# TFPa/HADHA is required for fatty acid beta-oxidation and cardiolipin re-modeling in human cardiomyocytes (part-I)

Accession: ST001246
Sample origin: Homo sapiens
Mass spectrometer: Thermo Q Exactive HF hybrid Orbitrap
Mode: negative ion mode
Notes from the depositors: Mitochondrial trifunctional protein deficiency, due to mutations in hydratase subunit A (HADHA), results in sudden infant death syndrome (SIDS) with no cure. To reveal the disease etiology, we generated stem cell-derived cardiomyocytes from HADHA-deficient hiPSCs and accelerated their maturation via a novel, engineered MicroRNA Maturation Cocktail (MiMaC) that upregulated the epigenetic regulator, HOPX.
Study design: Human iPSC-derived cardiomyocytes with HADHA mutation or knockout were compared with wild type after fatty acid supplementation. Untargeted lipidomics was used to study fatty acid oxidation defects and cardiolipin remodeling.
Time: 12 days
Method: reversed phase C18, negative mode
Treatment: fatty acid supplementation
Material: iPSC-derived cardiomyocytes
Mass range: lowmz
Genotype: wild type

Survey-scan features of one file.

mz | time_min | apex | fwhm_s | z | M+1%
804.5927 | 6.52 | 3.2e5 | 4 | 1 | 37
626.5733 | 6.52 | 1.2e5 | 4 | - | -
612.5574 | 6.52 | 1.2e5 | 3 | - | -
395.2656 | 6.52 | 1.1e5 | 4 | - | -
420.3227 | 6.52 | 1.3e5 | 7 | - | -
778.5757 | 6.53 | 5.1e5 | 5 | - | -
208.3536 | 6.53 | 1.3e5 | 13 | - | -
297.2435 | 6.53 | 1.2e5 | 3 | - | -
128.0342 | 6.53 | 1.0e5 | 2 | - | -
127.0003 | 6.54 | 9.9e5 | 4 | - | -
939.6798 | 6.54 | 4.4e5 | 5 | - | -
847.6455 | 6.54 | 4.3e5 | 6 | - | -
704.5591 | 6.54 | 2.9e5 | 7 | 1 | 58
139.0059 | 6.54 | 2.4e5 | 5 | - | -
155.0704 | 6.54 | 1.2e5 | 6 | - | -
726.5822 | 6.54 | 1.1e5 | 5 | - | -
563.3990 | 6.54 | 1.1e5 | 4 | - | -
359.1535 | 6.55 | 2.0e5 | 7 | - | -
383.1746 | 6.55 | 1.3e5 | 7 | - | -
473.2826 | 6.55 | 1.0e5 | 7 | - | -
256.0830 | 6.55 | 1.0e5 | 8 | - | -
659.5266 | 6.55 | 4.0e5 | 4 | 1 | 44
797.6555 | 6.55 | 3.9e5 | 5 | 1 | 39
953.6954 | 6.55 | 3.1e5 | 5 | 1 | 57
875.6683 | 6.55 | 2.0e5 | 5 | - | -
416.2841 | 6.55 | 1.7e5 | 6 | 1 | 18
294.1793 | 6.55 | 1.6e5 | 3 | - | -
434.3386 | 6.55 | 1.2e5 | 9 | - | -
255.0726 | 6.55 | 1.2e5 | 4 | - | -
217.9233 | 6.55 | 1.2e5 | 4 | - | -
407.2833 | 6.55 | 1.2e5 | 3 | - | -
605.4467 | 6.55 | 1.1e5 | 8 | 1 | 30
754.5768 | 6.56 | 1.0e6 | 6 | 1 | 50
492.3623 | 6.56 | 7.4e5 | 10 | 1 | 23
331.2675 | 6.56 | 4.9e5 | 9 | 1 | 21
848.6497 | 6.56 | 3.8e5 | 6 | 1 | 63
223.0279 | 6.56 | 3.1e5 | 4 | - | -
940.6829 | 6.56 | 2.5e5 | 5 | 1 | 38
645.5098 | 6.56 | 2.4e5 | 4 | 1 | 55
272.0962 | 6.56 | 1.8e5 | 11 | - | -
925.6645 | 6.56 | 1.6e5 | 4 | 1 | 52
240.0590 | 6.56 | 1.2e5 | 3 | - | -
259.1187 | 6.56 | 1.1e5 | 6 | - | -
288.0308 | 6.57 | 3.0e5 | 12 | 1 | 8
771.6369 | 6.57 | 1.7e5 | 5 | - | -
273.9787 | 6.57 | 1.5e5 | 6 | - | -
215.8997 | 6.57 | 1.3e5 | 4 | - | -
239.0594 | 6.58 | 8.9e5 | 4 | - | -
313.0785 | 6.58 | 4.8e5 | 5 | 1 | 24
165.0400 | 6.58 | 4.5e5 | 4 | - | -
703.5527 | 6.58 | 3.7e5 | 4 | - | -
450.3153 | 6.58 | 3.1e5 | 10 | - | -
689.5374 | 6.58 | 2.5e5 | 4 | 1 | 62
822.6369 | 6.58 | 1.6e5 | 4 | 1 | 74
874.6599 | 6.59 | 3.5e5 | 8 | - | -
159.0666 | 6.59 | 1.9e5 | 98 | - | -
403.3066 | 6.59 | 1.5e5 | 8 | - | -
927.6787 | 6.59 | 1.4e5 | 5 | - | -
226.0904 | 6.59 | 1.4e5 | 9 | - | -
913.6638 | 6.60 | 2.0e5 | 6 | 1 | 61
211.2281 | 6.60 | 2.0e5 | 5 | - | -
212.0486 | 6.60 | 1.3e5 | 6 | - | -
134.0712 | 6.60 | 1.0e5 | 8 | - | -
821.6329 | 6.61 | 2.4e5 | 6 | - | -
685.5418 | 6.61 | 2.2e5 | 4 | - | -
345.1376 | 6.61 | 1.6e5 | 9 | - | -
671.5265 | 6.61 | 1.2e5 | 5 | 1 | 36
164.0456 | 6.61 | 2.6e5 | 143 | - | -
166.0320 | 6.61 | 1.9e5 | 12 | - | -
114.9350 | 6.62 | 2.3e5 | 2 | - | -
111.0188 | 6.62 | 1.2e5 | 11 | - | -
860.6405 | 6.62 | 1.2e5 | 3 | 1 | 39
212.0173 | 6.63 | 8.4e5 | 17 | - | -
565.4400 | 6.63 | 3.4e5 | 4 | 1 | 39
119.0239 | 6.63 | 2.3e5 | 99 | - | -
529.2414 | 6.63 | 1.5e5 | 4 | 1 | 26
132.6164 | 6.63 | 1.4e5 | 4 | - | -
132.3655 | 6.64 | 3.9e5 | 4 | - | -
122.0348 | 6.64 | 2.1e5 | 35 | - | -
132.3687 | 6.64 | 2.1e5 | 4 | - | -
743.6154 | 6.64 | 1.7e5 | 4 | 1 | 18
134.8935 | 6.64 | 1.5e5 | 3 | - | -
619.4623 | 6.64 | 1.4e5 | 9 | 1 | 55
686.5456 | 6.64 | 1.2e5 | 4 | - | -
116.9273 | 6.64 | 8.2e5 | 4 | - | -
212.0556 | 6.64 | 2.3e5 | 9 | - | -
158.9380 | 6.66 | 1.8e5 | 5 | - | -
716.5982 | 6.66 | 1.5e5 | 2 | - | -
717.6010 | 6.66 | 1.2e5 | 4 | - | -
212.1294 | 6.68 | 7.9e5 | 2 | - | -
212.0535 | 6.69 | 1.5e5 | 8 | - | -
613.5056 | 6.70 | 6.1e5 | 4 | 1 | 47
603.4769 | 6.70 | 3.2e5 | 4 | 1 | 44
158.9382 | 6.70 | 1.7e5 | 2 | - | -
117.0446 | 6.70 | 1.3e5 | 22 | - | -
139.0059 | 6.71 | 3.6e5 | 9 | - | -
105.0446 | 6.72 | 1.4e5 | 7 | - | -
212.9262 | 6.72 | 2.1e5 | 4 | - | -
211.2277 | 6.72 | 2.0e5 | 5 | - | -
481.3309 | 6.74 | 2.2e5 | 7 | - | -
746.5712 | 6.74 | 1.5e5 | 2 | - | -
434.3386 | 6.74 | 1.5e5 | 12 | - | -
160.9786 | 6.74 | 1.4e5 | 7 | - | -
141.0522 | 6.74 | 1.1e5 | 4 | - | -
212.1287 | 6.75 | 6.7e5 | 2 | - | -
118.0399 | 6.75 | 4.6e5 | 14 | - | -
121.9428 | 6.75 | 1.5e5 | 8 | - | -
212.0968 | 6.75 | 1.4e5 | 14 | - | -
143.9904 | 6.75 | 1.4e5 | 8 | - | -
160.9729 | 6.75 | 3.2e5 | 35 | - | -
507.3746 | 6.75 | 2.0e5 | 5 | - | -
303.2330 | 6.75 | 1.7e5 | 4 | - | -
178.0614 | 6.75 | 1.6e5 | 14 | - | -
345.1372 | 6.75 | 1.5e5 | 3 | - | -
115.0753 | 6.75 | 1.3e5 | 5 | - | -
772.5873 | 6.76 | 1.0e6 | 4 | 1 | 41
101.9325 | 6.76 | 9.2e5 | 13 | - | -
629.4927 | 6.76 | 8.0e5 | 3 | 1 | 42
706.5272 | 6.76 | 3.8e5 | 3 | 1 | 37
109.0395 | 6.76 | 3.5e5 | 211 | - | -
577.4151 | 6.76 | 1.6e5 | 4 | - | -
788.5464 | 6.76 | 1.5e5 | 7 | - | -
729.5675 | 6.76 | 1.5e5 | 3 | - | -
493.3599 | 6.76 | 1.4e5 | 9 | - | -
369.1591 | 6.76 | 1.4e5 | 4 | - | -
405.3044 | 6.76 | 1.3e5 | 2 | - | -
171.1381 | 6.76 | 1.2e5 | 10 | - | -
605.4470 | 6.76 | 1.2e5 | 3 | - | -
133.0509 | 6.76 | 1.1e5 | 5 | - | -
563.3996 | 6.76 | 1.1e5 | 6 | - | -
291.0439 | 6.76 | 1.1e5 | 2 | - | -
389.2912 | 6.78 | 1.1e5 | 4 | - | -
212.0475 | 6.78 | 1.1e5 | 5 | - | -
294.1793 | 6.78 | 1.1e5 | 5 | - | -
610.5787 | 6.78 | 1.9e5 | 3 | 1 | 23
873.7087 | 6.78 | 1.7e5 | 5 | 1 | 45
596.5633 | 6.78 | 1.7e5 | 3 | - | -
212.1000 | 6.78 | 1.7e5 | 10 | - | -
134.8935 | 6.78 | 1.3e5 | 5 | - | -
597.5662 | 6.78 | 1.1e5 | 2 | - | -
383.1747 | 6.78 | 1.1e5 | 6 | - | -
838.5537 | 6.78 | 1.1e5 | 4 | - | -
869.6938 | 6.79 | 3.1e5 | 4 | - | -
798.6036 | 6.79 | 2.0e5 | 5 | - | -
862.5964 | 6.79 | 1.7e5 | 5 | - | -
968.6523 | 6.79 | 1.3e5 | 4 | - | -
847.6478 | 6.79 | 1.3e5 | 5 | - | -
859.6916 | 6.79 | 1.1e5 | 3 | - | -
212.0156 | 6.80 | 6.1e5 | 5 | - | -
808.6687 | 6.80 | 1.1e5 | 3 | - | -
212.1315 | 6.82 | 7.9e5 | 18 | - | -
208.3536 | 6.82 | 1.3e5 | 3 | - | -
799.6064 | 6.82 | 1.2e5 | 4 | - | -
868.6898 | 6.82 | 5.4e5 | 4 | - | -
844.6449 | 6.82 | 5.2e5 | 4 | - | -
665.5376 | 6.82 | 3.5e5 | 5 | 1 | 45
871.6608 | 6.82 | 2.6e5 | 4 | 1 | 53
679.5526 | 6.83 | 9.4e5 | 5 | 1 | 42
638.5734 | 6.83 | 8.3e5 | 4 | 1 | 47
845.6480 | 6.83 | 4.7e5 | 5 | 1 | 57
842.6738 | 6.83 | 3.5e5 | 4 | 1 | 54
854.6742 | 6.83 | 2.6e5 | 4 | 1 | 51
592.5688 | 6.83 | 1.3e5 | 3 | - | -
828.6580 | 6.83 | 1.3e5 | 3 | 1 | 63
652.5892 | 6.84 | 1.0e6 | 4 | 1 | 38
628.5449 | 6.84 | 1.0e6 | 4 | 1 | 40
116.9273 | 6.84 | 9.2e5 | 2 | - | -
752.5515 | 6.84 | 4.5e5 | 4 | 1 | 69
118.0399 | 6.84 | 4.3e5 | 9 | - | -
818.6298 | 6.84 | 3.5e5 | 4 | 1 | 66
678.6058 | 6.84 | 2.4e5 | 4 | 1 | 41
664.5894 | 6.84 | 1.5e5 | 3 | 1 | 60
822.6050 | 6.84 | 1.2e5 | 3 | 1 | 36
806.6092 | 6.84 | 1.2e5 | 5 | 1 | 38
778.5671 | 6.84 | 1.1e5 | 2 | 1 | 40
132.0556 | 6.85 | 3.2e5 | 151 | - | -
158.9381 | 6.85 | 2.1e5 | 4 | - | -
215.8968 | 6.87 | 1.4e5 | 4 | - | -
208.3510 | 6.87 | 1.4e5 | 16 | - | -
636.5947 | 6.88 | 4.1e5 | 4 | 1 | 42
622.5784 | 6.88 | 3.5e5 | 4 | 1 | 54
612.5500 | 6.88 | 1.5e5 | 4 | - | -
640.5747 | 6.88 | 1.1e5 | 3 | - | -
845.6779 | 6.89 | 1.3e5 | 5 | 1 | 51
707.5956 | 6.90 | 9.9e5 | 5 | 1 | 46
804.5829 | 6.90 | 4.4e5 | 5 | - | -
212.0218 | 6.90 | 3.5e5 | 2 | - | -
212.0554 | 6.90 | 2.3e5 | 21 | - | -
528.4505 | 6.90 | 2.1e5 | 4 | - | -
859.6926 | 6.91 | 2.8e5 | 5 | 1 | 58
691.6086 | 6.91 | 2.5e5 | 5 | - | -
683.5774 | 6.91 | 2.1e5 | 5 | - | -
704.6209 | 6.92 | 9.1e5 | 5 | 1 | 47
527.4474 | 6.92 | 4.3e5 | 5 | - | -
680.5779 | 6.93 | 1.0e6 | 5 | 1 | 68
690.6050 | 6.93 | 6.1e5 | 5 | - | -
115.0290 | 6.93 | 1.1e5 | 7 | - | -
678.6045 | 6.94 | 3.2e5 | 4 | 1 | 35
805.5864 | 6.94 | 3.1e5 | 5 | - | -
654.5610 | 6.94 | 3.0e5 | 4 | - | -
664.5897 | 6.94 | 1.5e5 | 3 | - | -
116.9197 | 6.95 | 2.2e5 | 23 | - | -
656.5590 | 6.95 | 1.4e5 | 3 | - | -
212.0522 | 6.95 | 1.3e5 | 9 | - | -
215.8999 | 6.95 | 1.3e5 | 5 | - | -
778.5669 | 6.95 | 1.2e5 | 4 | 1 | 58
469.2658 | 6.95 | 1.1e5 | 4 | - | -
116.9713 | 6.96 | 2.6e5 | 20 | - | -
276.9917 | 6.96 | 2.0e5 | 20 | - | -
216.9334 | 6.96 | 1.0e5 | 8 | - | -
212.0215 | 6.99 | 4.2e5 | 3 | - | -
243.9531 | 6.99 | 3.1e5 | 17 | - | -
358.9950 | 6.99 | 1.1e5 | 13 | - | -
112.9844 | 7.01 | 5.1e5 | 31 | - | -
212.9281 | 7.02 | 1.7e5 | 5 | - | -
508.3499 | 7.02 | 1.3e5 | 10 | - | -
291.0076 | 7.02 | 1.2e5 | 18 | - | -
641.5374 | 7.03 | 1.3e5 | 4 | - | -
434.3385 | 7.04 | 1.0e5 | 2 | - | -
212.1351 | 7.05 | 3.4e5 | 5 | - | -
212.0212 | 7.05 | 4.4e5 | 2 | - | -
239.0593 | 7.05 | 2.2e5 | 4 | - | -
687.5575 | 7.05 | 1.4e5 | 4 | 1 | 54
165.0401 | 7.05 | 1.4e5 | 5 | - | -
313.0786 | 7.06 | 2.1e5 | 4 | - | -
121.9429 | 7.06 | 1.6e5 | 12 | - | -
212.1287 | 7.07 | 6.3e5 | 7 | - | -
208.3527 | 7.07 | 1.4e5 | 22 | - | -
212.0554 | 7.07 | 2.4e5 | 5 | - | -
756.5926 | 7.08 | 9.2e5 | 4 | 1 | 58
705.5704 | 7.08 | 3.4e5 | 4 | 1 | 48
116.9197 | 7.08 | 2.2e5 | 8 | - | -
691.5536 | 7.08 | 1.6e5 | 4 | - | -
730.5768 | 7.08 | 1.4e5 | 4 | 1 | 67
101.9325 | 7.09 | 8.3e5 | 18 | 1 | 9
212.0212 | 7.10 | 5.2e5 | 9 | - | -
118.0399 | 7.10 | 4.3e5 | 12 | - | -
700.6029 | 7.11 | 2.1e5 | 4 | 1 | 51
832.6239 | 7.11 | 1.8e5 | 5 | 1 | 57
727.6221 | 7.11 | 1.7e5 | 4 | 1 | 39
724.6472 | 7.11 | 1.3e5 | 4 | 1 | 48
212.0489 | 7.11 | 1.3e5 | 2 | - | -
212.0177 | 7.12 | 7.7e5 | 18 | 1 | 10
824.6112 | 7.12 | 1.1e5 | 3 | 1 | 35
211.2272 | 7.13 | 1.8e5 | 5 | - | -
215.8966 | 7.13 | 1.3e5 | 14 | - | -
782.6085 | 7.13 | 1.5e5 | 10 | - | -
134.8935 | 7.13 | 1.1e5 | 7 | - | -
129.9747 | 7.14 | 1.1e5 | 4 | - | -
160.9786 | 7.14 | 1.0e5 | 9 | - | -
212.9260 | 7.15 | 1.8e5 | 4 | - | -
212.1001 | 7.15 | 1.2e5 | 10 | - | -
262.9763 | 7.15 | 1.1e5 | 14 | - | -
208.3493 | 7.15 | 1.0e5 | 4 | - | -
116.9273 | 7.19 | 9.6e5 | 2 | - | -
899.7241 | 7.19 | 1.2e5 | 4 | 1 | 70
212.0480 | 7.21 | 1.3e5 | 4 | - | -
212.9288 | 7.21 | 1.2e5 | 3 | - | -
215.9002 | 7.21 | 1.1e5 | 8 | - | -
203.0569 | 7.21 | 1.0e5 | 4 | - | -
212.1283 | 7.23 | 7.0e5 | 7 | - | -
849.6643 | 7.24 | 4.0e5 | 4 | 1 | 47
941.6957 | 7.24 | 3.5e5 | 4 | 1 | 62
731.5842 | 7.24 | 3.2e5 | 3 | 1 | 42
955.7117 | 7.24 | 2.4e5 | 4 | 1 | 54
799.6703 | 7.24 | 2.3e5 | 4 | 1 | 40
876.6805 | 7.24 | 2.1e5 | 4 | 1 | 58
717.5690 | 7.24 | 1.8e5 | 3 | 1 | 43
931.6677 | 7.24 | 1.4e5 | 4 | - | -
508.3499 | 7.24 | 1.4e5 | 13 | 1 | 29
619.4625 | 7.24 | 1.4e5 | 5 | - | -
691.5530 | 7.24 | 1.4e5 | 4 | - | -
416.2842 | 7.24 | 1.4e5 | 4 | - | -
146.0237 | 7.24 | 1.3e5 | 19 | - | -
927.6809 | 7.24 | 1.3e5 | 4 | 1 | 29
297.2437 | 7.24 | 1.1e5 | 4 | - | -
687.5582 | 7.24 | 1.1e5 | 4 | 1 | 34
118.0399 | 7.24 | 4.2e5 | 11 | - | -
451.4522 | 7.24 | 2.0e5 | 4 | 1 | 38
395.2657 | 7.24 | 1.8e5 | 20 | - | -
379.2797 | 7.24 | 1.5e5 | 5 | - | -
226.0904 | 7.24 | 1.3e5 | 8 | - | -
469.2660 | 7.24 | 1.3e5 | 5 | - | -
706.5720 | 7.24 | 1.1e5 | 4 | - | -
212.1341 | 7.25 | 5.5e5 | 5 | - | -
211.2297 | 7.25 | 1.6e5 | 4 | - | -
212.0968 | 7.25 | 1.5e5 | 20 | - | -
141.0184 | 7.25 | 1.1e5 | 8 | - | -
212.0556 | 7.26 | 2.4e5 | 16 | - | -
122.0348 | 7.26 | 1.9e5 | 6 | - | -
128.0342 | 7.28 | 1.1e5 | 4 | - | -
212.1302 | 7.28 | 7.8e5 | 4 | 1 | 11
394.2631 | 7.28 | 7.5e5 | 45 | - | -
369.2409 | 7.28 | 6.6e5 | 38 | 1 | 23
145.0509 | 7.28 | 2.2e5 | 2 | - | -
243.9531 | 7.29 | 2.3e5 | 11 | - | -
122.0347 | 7.29 | 2.0e5 | 3 | - | -
118.0035 | 7.29 | 1.8e5 | 6 | - | -
215.9003 | 7.31 | 1.2e5 | 2 | - | -
220.0197 | 7.32 | 2.5e5 | 45 | - | -
211.2288 | 7.32 | 1.5e5 | 3 | - | -
279.2326 | 7.32 | 1.4e5 | 3 | - | -
112.9844 | 7.33 | 5.3e5 | 12 | - | -
605.4468 | 7.33 | 1.2e5 | 1 | - | -
171.0666 | 7.33 | 1.2e5 | 12 | - | -
134.8935 | 7.33 | 1.2e5 | 2 | - | -
403.3067 | 7.33 | 1.2e5 | 8 | - | -
256.0830 | 7.33 | 1.1e5 | 6 | - | -
302.0887 | 7.33 | 2.6e5 | 7 | - | -
383.1746 | 7.33 | 1.3e5 | 7 | - | -
286.1116 | 7.34 | 2.3e5 | 8 | - | -
389.2911 | 7.34 | 1.1e5 | 5 | - | -
805.6245 | 7.34 | 1.0e5 | 3 | - | -
305.0231 | 7.34 | 1.0e5 | 7 | - | -
101.9325 | 7.35 | 9.6e5 | 18 | 1 | 5
344.1355 | 7.35 | 7.4e5 | 7 | 1 | 21
658.5274 | 7.35 | 5.8e5 | 4 | 1 | 37
419.3202 | 7.35 | 5.4e5 | 9 | 1 | 35
293.1760 | 7.35 | 5.1e5 | 14 | 1 | 23
139.0059 | 7.35 | 4.7e5 | 16 | - | -
163.8880 | 7.35 | 2.5e5 | 4 | - | -
507.3756 | 7.35 | 2.2e5 | 6 | - | -
311.1689 | 7.35 | 1.9e5 | 13 | - | -
434.3388 | 7.35 | 1.8e5 | 6 | - | -
163.8923 | 7.35 | 1.6e5 | 4 | - | -
619.4623 | 7.35 | 1.6e5 | 6 | 1 | 61
344.9791 | 7.35 | 1.3e5 | 4 | - | -
369.1590 | 7.35 | 1.3e5 | 6 | - | -
164.1390 | 7.35 | 1.1e5 | 3 | - | -
578.4170 | 7.35 | 1.1e5 | 2 | - | -
146.0349 | 7.35 | 1.1e5 | 13 | - | -
473.2824 | 7.35 | 1.1e5 | 4 | - | -
358.9949 | 7.35 | 1.1e5 | 7 | - | -
655.2478 | 7.35 | 1.0e5 | 3 | - | -
112.9844 | 7.36 | 6.0e5 | 13 | - | -
212.1340 | 7.36 | 5.0e5 | 8 | - | -
134.0349 | 7.36 | 2.5e5 | 84 | - | -
142.0400 | 7.36 | 1.9e5 | 104 | - | -
160.3842 | 7.36 | 1.2e5 | 4 | - | -
181.0086 | 7.36 | 1.0e5 | 4 | - | -
212.0177 | 7.36 | 8.2e5 | 30 | - | -
272.0962 | 7.36 | 1.6e5 | 7 | - | -
212.1000 | 7.36 | 1.2e5 | 9 | - | -
232.9653 | 7.36 | 1.0e5 | 4 | - | -
359.1535 | 7.37 | 1.7e5 | 4 | - | -
246.9812 | 7.37 | 1.2e5 | 6 | - | -
255.0726 | 7.37 | 1.1e5 | 7 | - | -
298.1301 | 7.38 | 1.9e5 | 15 | - | -
577.4150 | 7.38 | 1.8e5 | 7 | - | -
819.6411 | 7.38 | 1.4e5 | 8 | - | -
705.5541 | 7.38 | 1.3e5 | 9 | - | -
339.2001 | 7.38 | 1.3e5 | 9 | - | -
102.9556 | 7.38 | 1.1e5 | 5 | - | -
141.0522 | 7.39 | 1.8e5 | 9 | - | -
194.9880 | 7.39 | 1.2e5 | 9 | - | -
212.0484 | 7.39 | 1.1e5 | 2 | - | -
119.0239 | 7.39 | 2.6e5 | 56 | - | -
155.0704 | 7.39 | 1.2e5 | 8 | - | -
681.5683 | 7.40 | 8.3e5 | 4 | 1 | 32
368.2473 | 7.40 | 4.4e5 | 48 | - | -
667.5528 | 7.40 | 3.4e5 | 5 | - | -
122.0348 | 7.40 | 2.0e5 | 14 | - | -
379.2687 | 7.40 | 1.9e5 | 7 | - | -
657.5247 | 7.40 | 1.8e5 | 4 | - | -
111.0188 | 7.40 | 1.3e5 | 5 | - | -
137.0345 | 7.40 | 1.2e5 | 3 | - | -
757.6211 | 7.40 | 1.2e5 | 5 | - | -
212.0489 | 7.41 | 1.1e5 | 6 | - | -
668.5565 | 7.43 | 1.7e5 | 4 | - | -
118.9683 | 7.43 | 1.2e5 | 7 | - | -
106.0398 | 7.44 | 5.1e5 | 258 | - | -
211.2267 | 7.44 | 1.9e5 | 5 | - | -
508.3500 | 7.44 | 1.7e5 | 4 | - | -
707.5849 | 7.44 | 1.4e5 | 3 | 1 | 32
171.0666 | 7.45 | 1.1e5 | 5 | - | -
212.1003 | 7.45 | 1.2e5 | 3 | - | -
212.1297 | 7.46 | 8.1e5 | 12 | - | -
212.0215 | 7.46 | 5.0e5 | 3 | - | -
212.0933 | 7.46 | 2.5e5 | 17 | - | -
212.9275 | 7.46 | 1.9e5 | 5 | - | -
646.6142 | 7.48 | 4.9e5 | 5 | 1 | 61
873.6777 | 7.48 | 1.1e5 | 3 | - | -
870.7058 | 7.48 | 3.8e5 | 3 | 1 | 43
208.3505 | 7.49 | 1.4e5 | 12 | - | -
215.8997 | 7.49 | 1.3e5 | 13 | - | -
780.5831 | 7.50 | 6.0e5 | 5 | 1 | 71
690.6416 | 7.50 | 3.1e5 | 5 | - | -
846.6609 | 7.50 | 2.6e5 | 3 | - | -
686.5961 | 7.50 | 2.1e5 | 4 | - | -
239.0594 | 7.50 | 2.0e5 | 4 | - | -
165.0401 | 7.50 | 2.0e5 | 4 | - | -
313.0785 | 7.50 | 1.5e5 | 3 | - | -
620.5992 | 7.50 | 1.5e5 | 5 | 1 | 33
856.6892 | 7.50 | 1.4e5 | 3 | - | -
676.6257 | 7.50 | 2.2e5 | 5 | 1 | 58
212.0212 | 7.51 | 4.9e5 | 2 | - | -
691.6454 | 7.53 | 1.4e5 | 4 | - | -
129.9746 | 7.53 | 1.3e5 | 15 | - | -
650.6101 | 7.54 | 2.6e5 | 4 | 1 | 50
212.9263 | 7.54 | 1.6e5 | 5 | - | -
